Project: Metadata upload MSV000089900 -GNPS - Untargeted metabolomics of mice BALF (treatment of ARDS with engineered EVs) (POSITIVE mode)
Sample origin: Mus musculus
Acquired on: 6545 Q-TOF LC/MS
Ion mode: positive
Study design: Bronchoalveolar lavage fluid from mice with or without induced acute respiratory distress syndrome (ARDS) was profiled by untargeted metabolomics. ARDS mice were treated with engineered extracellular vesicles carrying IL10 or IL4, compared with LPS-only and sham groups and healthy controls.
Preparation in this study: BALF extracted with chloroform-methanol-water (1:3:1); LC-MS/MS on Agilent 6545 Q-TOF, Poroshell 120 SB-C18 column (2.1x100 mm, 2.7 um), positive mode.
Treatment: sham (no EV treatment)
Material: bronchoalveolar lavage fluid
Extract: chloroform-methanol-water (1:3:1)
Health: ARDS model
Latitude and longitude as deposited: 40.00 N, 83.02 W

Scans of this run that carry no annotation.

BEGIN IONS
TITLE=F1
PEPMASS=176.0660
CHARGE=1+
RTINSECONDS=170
60.0544 86
74.0206 78
84.9606 57
86.9550 35
130.0288 100
134.9404 32
140.1013 75
140.9526 45
140.9981 36
158.9283 32
END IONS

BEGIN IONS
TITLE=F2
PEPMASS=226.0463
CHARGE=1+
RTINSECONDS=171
72.0422 15
84.9577 19
121.9516 6
136.0795 46
139.9637 28
148.9182 58
162.0704 19
170.0726 24
181.9847 5
226.0445 100
END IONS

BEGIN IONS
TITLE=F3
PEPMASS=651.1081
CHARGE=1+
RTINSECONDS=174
121.0090 7
288.0651 12
344.0251 46
355.0700 10
378.0072 11
522.0615 28
576.0720 15
633.0984 16
634.0703 6
651.1087 100
END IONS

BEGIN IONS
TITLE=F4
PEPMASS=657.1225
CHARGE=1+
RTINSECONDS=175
301.0410 14
352.0489 8
384.0257 23
399.0409 10
528.0808 26
560.0486 9
585.6248 8
637.1096 20
637.1347 10
657.1213 100
END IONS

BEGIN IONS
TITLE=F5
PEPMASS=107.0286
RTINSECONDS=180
56.9668 4
74.9306 20
75.0032 3
77.0191 14
78.9485 1
88.9540 12
88.9912 6
89.0137 2
105.0117 2
107.0289 100
END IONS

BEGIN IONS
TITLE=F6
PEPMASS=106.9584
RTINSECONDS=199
70.9797 14
74.9310 78
75.0056 20
77.0180 49
79.0563 11
88.9512 45
89.0608 21
92.9563 16
93.0120 10
106.9574 100
END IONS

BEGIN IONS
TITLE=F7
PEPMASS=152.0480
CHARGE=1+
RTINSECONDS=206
58.0655 36
59.0729 100
94.0616 8
103.0150 34
106.0618 16
119.9628 9
121.9899 6
124.0994 12
134.0988 23
152.0479 86
END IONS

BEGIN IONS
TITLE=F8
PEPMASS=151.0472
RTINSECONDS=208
74.9284 21
84.9575 32
88.9670 15
118.9804 30
120.9897 14
121.0100 19
132.8879 92
132.9585 26
132.9703 20
133.0261 100
END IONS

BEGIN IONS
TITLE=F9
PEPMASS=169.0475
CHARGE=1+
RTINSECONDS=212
74.9323 7
88.9978 19
90.9043 8
103.0096 2
104.9392 6
106.9677 3
111.0045 4
118.9208 47
136.9316 100
END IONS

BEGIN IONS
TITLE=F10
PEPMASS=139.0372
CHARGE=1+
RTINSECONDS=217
61.0414 30
74.9298 100
75.0018 33
76.9271 23
80.9479 42
89.0172 33
92.9670 32
120.9535 32
121.0071 85
136.9275 39
END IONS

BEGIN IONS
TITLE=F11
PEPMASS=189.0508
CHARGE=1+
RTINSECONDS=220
57.0321 45
84.9588 86
90.9033 44
100.9908 47
120.9559 40
122.9722 38
134.9434 45
142.9525 46
152.9798 100
156.9794 33
END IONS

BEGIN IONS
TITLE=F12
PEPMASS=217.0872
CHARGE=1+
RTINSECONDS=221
56.9637 65
82.9463 68
84.9594 100
155.9017 67
156.9519 56
166.9412 53
166.9928 55
180.8793 50
198.8872 75
198.9768 52
END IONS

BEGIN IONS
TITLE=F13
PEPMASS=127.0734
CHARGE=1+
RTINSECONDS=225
53.0400 52
60.9876 33
62.9471 36
74.9312 7
76.9278 51
77.0016 100
79.0101 16
93.0114 39
94.9791 3
95.0064 33
END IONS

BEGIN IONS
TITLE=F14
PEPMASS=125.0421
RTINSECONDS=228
68.9825 19
74.9310 7
75.0003 4
92.9023 4
92.9482 4
92.9771 18
93.0137 34
106.9581 14
107.0289 58
125.0394 100
END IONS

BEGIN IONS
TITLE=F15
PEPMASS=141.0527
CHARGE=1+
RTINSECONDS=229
55.0158 44
76.9283 100
76.9657 26
76.9995 35
79.0127 50
80.9473 71
90.9051 48
108.9536 47
108.9760 40
120.9520 23
END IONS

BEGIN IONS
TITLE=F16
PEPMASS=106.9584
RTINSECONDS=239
74.9315 99
75.0009 36
77.0174 100
78.9857 8
87.9432 31
88.9530 57
89.0174 52
93.0119 20
97.9577 57
106.9582 73
END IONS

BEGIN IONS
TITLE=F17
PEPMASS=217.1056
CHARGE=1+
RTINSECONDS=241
84.9583 27
113.0227 11
120.9744 13
136.9324 11
154.9811 17
157.8716 20
166.9568 22
180.9708 9
186.9661 13
217.1050 100
END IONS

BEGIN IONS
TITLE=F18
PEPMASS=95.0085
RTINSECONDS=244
76.9269 7
76.9424 1
76.9639 12
80.9926 6
92.9916 9
95.0080 100
END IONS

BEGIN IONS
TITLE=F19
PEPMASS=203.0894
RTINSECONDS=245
82.9440 10
122.9633 5
142.9781 10
159.9019 10
170.9541 8
170.9888 8
171.0602 5
183.9277 8
185.0054 35
203.0894 100
END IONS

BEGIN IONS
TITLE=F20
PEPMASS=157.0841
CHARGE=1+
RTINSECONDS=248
78.9518 31
88.9540 29
92.9016 90
92.9765 53
95.0843 47
108.9485 63
112.9673 53
137.0490 39
140.1402 40
157.0829 100
END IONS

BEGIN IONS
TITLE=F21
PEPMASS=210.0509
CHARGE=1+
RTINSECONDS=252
58.0643 13
84.9598 100
134.9413 43
136.0762 11
148.9191 80
153.0235 46
156.9563 17
164.0718 26
178.0860 21
210.0501 94
END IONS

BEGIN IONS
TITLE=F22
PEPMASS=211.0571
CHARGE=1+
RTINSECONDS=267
70.0637 29
84.9592 100
121.0737 16
134.9411 17
134.9583 15
152.9869 16
192.9348 26
192.9539 14
192.9803 19
211.0566 21
END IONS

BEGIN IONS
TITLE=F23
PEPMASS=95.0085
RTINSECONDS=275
62.9452 1
75.0034 8
76.9277 5
76.9663 9
76.9974 8
92.9934 23
93.0451 1
95.0090 100
END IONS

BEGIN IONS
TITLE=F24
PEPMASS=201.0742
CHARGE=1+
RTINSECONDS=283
56.9635 13
58.0644 16
74.0583 46
118.9199 6
122.9521 12
123.9098 10
124.0742 9
136.9308 78
156.9882 21
201.0732 100
END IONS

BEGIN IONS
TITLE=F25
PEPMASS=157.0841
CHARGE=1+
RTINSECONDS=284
55.0167 48
74.9306 81
92.9001 31
103.0100 77
120.9137 36
120.9545 73
124.9263 44
125.0267 33
138.9622 38
157.0834 100
END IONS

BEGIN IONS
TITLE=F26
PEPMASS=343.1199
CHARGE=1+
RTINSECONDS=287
115.0065 10
140.0067 9
152.8806 10
166.9404 6
173.0493 88
209.0271 100
249.1037 13
261.8675 6
288.8847 12
307.1422 36
END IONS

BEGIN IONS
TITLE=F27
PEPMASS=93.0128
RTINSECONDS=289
62.9897 8
63.0039 9
65.9638 6
74.9315 7
75.0023 17
75.0274 1
84.9597 7
90.9958 2
91.0081 1
93.0131 100
END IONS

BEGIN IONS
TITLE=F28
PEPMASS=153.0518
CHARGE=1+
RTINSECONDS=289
58.9448 29
84.9590 63
88.9532 100
93.0123 38
102.9403 18
104.9573 34
105.0105 63
118.9199 20
122.9683 22
135.0212 28
END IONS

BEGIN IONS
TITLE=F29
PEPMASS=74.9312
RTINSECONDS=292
58.9694 3
65.9770 14
74.9313 100
END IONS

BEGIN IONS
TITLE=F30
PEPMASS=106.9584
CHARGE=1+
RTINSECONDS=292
59.0070 59
60.9573 7
70.9790 10
74.9306 95
75.0024 100
77.0162 10
84.9756 2
87.9404 5
88.9540 13
89.0189 11
END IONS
